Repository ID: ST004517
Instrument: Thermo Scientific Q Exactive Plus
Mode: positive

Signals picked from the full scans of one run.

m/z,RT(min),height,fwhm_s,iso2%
158.9611,0.20,1.1e6,27,-
88.0756,0.24,2.0e6,16,-
118.0860,0.52,2.8e6,10,-
84.9591,0.62,3.3e6,4,-
92.5408,0.64,3.9e6,3,-
228.6135,0.64,1.5e6,5,-
187.0561,0.65,1.2e6,5,-
309.9741,0.65,7.2e5,4,-
355.9793,0.65,5.6e5,3,-
260.0099,0.67,3.8e6,4,37
283.0258,0.67,3.3e6,4,30
100.5475,0.67,1.7e6,5,-
128.5193,0.67,1.6e6,3,-
268.9476,0.67,1.1e6,4,-
402.9362,0.67,7.5e5,3,-
97.4242,0.67,5.6e5,4,-
103.5519,0.67,5.6e5,3,-
270.9447,0.67,5.4e5,3,-
325.9514,0.67,5.2e5,3,-
346.9078,0.68,4.0e6,3,-
101.5274,0.68,3.9e6,3,-
344.8748,0.68,3.8e6,3,-
369.9238,0.68,3.8e6,3,-
353.9463,0.68,3.7e6,3,-
141.0506,0.68,3.6e6,4,17
182.9619,0.68,3.6e6,3,-
84.0376,0.68,3.5e6,4,-
442.8773,0.68,3.5e6,3,-
118.0347,0.68,3.5e6,5,-
171.9914,0.68,3.4e6,3,-
312.9196,0.68,2.9e6,3,-
92.0439,0.68,2.9e6,5,-
88.0231,0.68,2.8e6,3,-
170.0460,0.68,2.7e6,3,-
330.9304,0.68,2.6e6,3,-
127.0025,0.68,2.6e6,3,-
137.0066,0.68,2.4e6,3,-
245.2333,0.68,2.2e6,7,-
88.9902,0.68,2.2e6,4,-
87.9934,0.68,2.1e6,3,-
145.0131,0.68,2.0e6,4,-
423.9538,0.68,2.0e6,4,-
156.0139,0.68,2.0e6,4,-
95.5453,0.68,1.9e6,3,-
371.9570,0.68,1.9e6,3,-
398.9047,0.68,1.8e6,3,-
313.9501,0.68,1.8e6,3,-
245.9944,0.68,1.7e6,3,-
275.9874,0.68,1.6e6,3,-
416.9157,0.68,1.6e6,3,-
147.9894,0.68,1.5e6,3,-
142.0348,0.68,1.5e6,4,-
250.9386,0.68,1.5e6,3,-
140.5258,0.68,1.5e6,3,-
243.9593,0.68,1.4e6,3,-
124.4999,0.68,1.3e6,3,-
286.9580,0.68,1.3e6,4,-
140.0274,0.68,1.3e6,4,-
124.0242,0.68,1.2e6,3,-
184.9596,0.68,1.1e6,3,-
424.9553,0.68,1.1e6,3,-
115.4945,0.68,1.1e6,3,-
140.0017,0.68,1.1e6,3,-
165.0507,0.68,1.0e6,4,-
400.9029,0.68,1.0e6,2,-
399.9064,0.68,9.9e5,3,-
302.9356,0.68,9.8e5,3,-
348.9411,0.68,9.7e5,3,-
114.0216,0.68,9.3e5,3,-
126.9831,0.68,9.2e5,3,-
227.9840,0.68,8.8e5,2,-
332.9278,0.68,7.9e5,2,-
92.9495,0.68,7.7e5,3,-
460.8879,0.68,7.6e5,3,-
148.0171,0.68,7.5e5,2,-
119.0355,0.68,7.2e5,2,-
93.0238,0.68,7.1e5,4,-
87.9558,0.68,7.0e5,2,-
203.0335,0.68,6.0e5,3,-
190.0019,0.68,5.3e5,3,-
382.9281,0.68,5.2e5,3,-
306.4624,0.68,4.8e5,3,-
91.0243,0.69,3.7e6,3,-
102.5353,0.69,2.9e6,3,-
89.1072,0.69,2.6e6,5,-
171.0054,0.69,2.4e6,4,-
110.0054,0.69,2.1e6,3,-
110.0045,0.69,1.9e6,3,-
120.9806,0.69,1.7e6,3,-
218.9101,0.69,1.7e6,3,-
387.9343,0.69,1.3e6,3,-
98.9752,0.69,1.3e6,3,-
104.0490,0.69,1.3e6,3,-
149.9526,0.69,1.2e6,3,-
111.5406,0.69,1.2e6,3,-
120.0322,0.69,6.4e5,3,-
133.9760,0.69,6.4e5,3,-
174.0246,0.69,6.1e5,3,-
192.0613,0.69,5.6e5,4,-
106.9630,0.69,5.6e5,4,-
